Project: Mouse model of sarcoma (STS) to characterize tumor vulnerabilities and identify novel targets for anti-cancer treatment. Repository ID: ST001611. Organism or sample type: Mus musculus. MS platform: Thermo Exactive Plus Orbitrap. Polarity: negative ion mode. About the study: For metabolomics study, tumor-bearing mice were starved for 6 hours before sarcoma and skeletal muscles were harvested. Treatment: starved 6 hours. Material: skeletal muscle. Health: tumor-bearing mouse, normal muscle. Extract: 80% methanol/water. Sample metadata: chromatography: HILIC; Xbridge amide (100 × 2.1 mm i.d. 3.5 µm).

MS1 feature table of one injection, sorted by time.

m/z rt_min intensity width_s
153.019 1.50 1.2e5 10
501.314 1.50 7.7e4 6
84.802 1.50 7.5e4 6
173.991 1.50 7.3e4 10
74.290 1.50 6.8e4 8
195.016 1.50 5.6e4 9
421.203 1.50 5.4e4 10
79.957 1.50 5.2e4 10
239.073 1.50 4.7e4 8
79.517 1.50 4.5e4 7
673.361 1.50 4.5e4 4
225.058 1.50 3.9e4 6
116.072 1.50 3.8e4 15
341.180 1.50 3.8e4 10
184.019 1.50 3.7e4 7
307.138 1.50 3.5e4 7
321.153 1.50 3.5e4 8
78.045 1.50 3.3e4 6
355.195 1.50 3.3e4 6
81.548 1.50 3.1e4 6
335.169 1.50 3.0e4 8
653.303 1.50 2.7e4 6
188.006 1.50 2.0e4 10
155.987 1.50 1.9e4 8
409.146 1.50 1.8e4 10
170.003 1.50 1.6e4 6
317.122 1.50 1.5e4 8
76.011 1.50 1.3e4 7
351.201 1.50 1.3e4 7
333.008 1.50 1.1e4 10
112.052 1.52 1.8e5 10
281.122 1.52 1.3e5 10
465.305 1.52 1.0e5 6
79.955 1.52 4.4e4 10
327.164 1.52 3.8e4 10
289.091 1.52 3.3e4 9
313.149 1.52 2.1e4 10
417.211 1.52 1.8e4 8
234.064 1.52 1.4e4 7
87.045 1.55 1.7e5 38
115.076 1.55 1.6e5 20
155.002 1.55 1.0e5 16
178.880 1.55 7.4e4 13
388.253 1.55 6.1e4 9
386.237 1.55 5.3e4 9
291.125 1.55 4.3e4 7
317.225 1.55 2.9e4 4
130.962 1.55 2.8e4 7
74.033 1.55 2.4e4 24
267.106 1.55 2.3e4 7
213.001 1.55 1.9e4 10
213.016 1.55 1.9e4 10
275.075 1.55 1.8e4 7
204.981 1.55 9.9e3 13
865.508 1.57 2.1e5 7
390.269 1.57 1.4e5 10
162.903 1.57 1.1e5 10
841.508 1.57 1.0e5 7
362.237 1.57 7.2e4 7
164.900 1.57 7.2e4 7
249.154 1.57 5.8e4 7
305.176 1.57 5.3e4 7
417.242 1.57 4.4e4 7
188.003 1.57 3.2e4 10
791.491 1.57 3.0e4 6
431.140 1.57 2.8e4 10
202.018 1.57 1.9e4 7
72.993 1.57 1.2e4 9
822.441 1.57 1.0e4 6
248.973 1.57 1.0e4 7
166.897 1.57 9.6e3 7
817.506 1.60 2.5e5 7
112.986 1.60 1.9e5 9
126.905 1.60 1.7e5 7
819.521 1.60 1.5e5 11
277.145 1.60 1.5e5 9
769.507 1.60 1.1e5 13
391.226 1.60 1.1e5 6
101.061 1.60 1.0e5 10
148.906 1.60 1.0e5 7
419.257 1.60 9.1e4 6
793.506 1.60 9.0e4 11
116.907 1.60 8.2e4 9
118.904 1.60 8.2e4 9
843.521 1.60 5.1e4 7
218.997 1.60 4.5e4 7
217.018 1.60 3.3e4 7
180.879 1.60 3.2e4 11
279.996 1.60 3.2e4 7
120.901 1.60 3.1e4 7
158.912 1.60 2.5e4 10
203.002 1.60 2.4e4 16
233.013 1.60 2.3e4 6
767.491 1.60 2.0e4 7
846.629 1.60 1.5e4 6
253.181 1.60 1.3e4 6
165.019 1.60 1.3e4 9
99.056 1.60 1.2e4 14
267.091 1.60 1.2e4 16
208.850 1.60 9.4e3 7
133.014 1.60 8.6e3 6
157.051 1.60 7.6e3 6
156.067 1.60 7.5e3 7
171.006 1.60 6.6e3 6
111.000 1.60 6.6e3 6
447.135 1.62 2.5e5 7
207.012 1.62 1.4e5 7
334.076 1.62 6.8e4 10
119.976 1.62 2.2e4 6
172.958 1.62 2.0e4 9
176.984 1.62 2.0e4 7
185.028 1.62 1.7e4 7
175.025 1.62 1.2e4 12
229.181 1.62 1.1e4 6
169.087 1.62 9.9e3 7
192.103 1.62 6.4e3 7
196.025 1.64 2.0e4 10
96.009 1.64 8.7e3 9
171.020 1.64 7.5e3 9
239.129 1.67 3.0e5 7
254.982 1.67 2.2e5 8
199.007 1.67 1.6e5 7
195.139 1.67 1.3e5 8
249.186 1.67 9.0e4 7
449.151 1.67 8.9e4 7
137.024 1.67 8.5e4 9
343.228 1.67 7.1e4 6
157.087 1.67 6.2e4 7
154.064 1.67 5.7e4 6
241.145 1.67 5.5e4 7
247.171 1.67 4.2e4 9
250.145 1.67 4.0e4 6
155.071 1.67 3.2e4 9
283.243 1.67 3.2e4 8
743.489 1.67 3.1e4 14
267.197 1.67 3.0e4 9
188.039 1.67 2.9e4 6
203.997 1.67 2.3e4 8
243.197 1.67 1.6e4 7
123.020 1.67 1.6e4 9
251.202 1.69 2.2e5 6
275.202 1.69 1.6e5 6
771.522 1.69 1.3e5 14
237.150 1.69 1.2e5 8
345.244 1.69 1.1e5 7
171.012 1.69 1.0e5 7
321.243 1.69 7.0e4 8
239.165 1.69 6.6e4 8
309.171 1.69 6.0e4 7
223.134 1.69 6.0e4 6
147.947 1.69 5.7e4 14
375.221 1.69 4.9e4 5
244.138 1.69 3.1e4 8
555.274 1.71 2.9e5 7
197.155 1.71 2.6e5 6
351.221 1.71 2.4e5 10
236.106 1.71 2.3e5 6
337.237 1.71 2.2e5 11
116.935 1.71 2.2e5 16
223.171 1.71 2.2e5 6
213.186 1.71 2.0e5 6
153.982 1.71 1.9e5 8
269.213 1.71 1.9e5 9
511.473 1.71 1.8e5 7
221.155 1.71 1.8e5 6
654.487 1.71 1.5e5 6
237.186 1.71 1.3e5 8
420.251 1.71 1.2e5 11
187.134 1.71 1.2e5 7
301.122 1.71 1.1e5 6
180.034 1.71 1.0e5 5
361.237 1.71 9.8e4 6
319.228 1.71 9.4e4 6
535.472 1.71 9.2e4 6
124.991 1.71 7.8e4 6
795.521 1.71 7.7e4 13
239.202 1.71 7.4e4 8
356.172 1.71 7.2e4 5
271.192 1.71 6.0e4 5
355.265 1.71 5.2e4 9
211.170 1.71 5.0e4 5
220.147 1.71 4.7e4 5
821.533 1.71 4.7e4 16
270.208 1.71 4.1e4 4
377.236 1.71 3.9e4 10
103.957 1.71 3.8e4 14
143.071 1.71 3.8e4 9
559.474 1.71 3.4e4 9
71.013 1.71 2.3e4 12
561.490 1.71 1.8e4 5
105.955 1.71 1.5e4 8
185.155 1.73 2.2e5 6
537.488 1.73 8.9e4 6
531.272 1.73 8.7e4 5
115.004 1.73 7.5e4 6
83.050 1.73 5.8e4 7
210.107 1.73 4.6e4 11
127.040 1.73 4.4e4 8
107.050 1.73 4.3e4 8
674.457 1.73 3.8e4 5
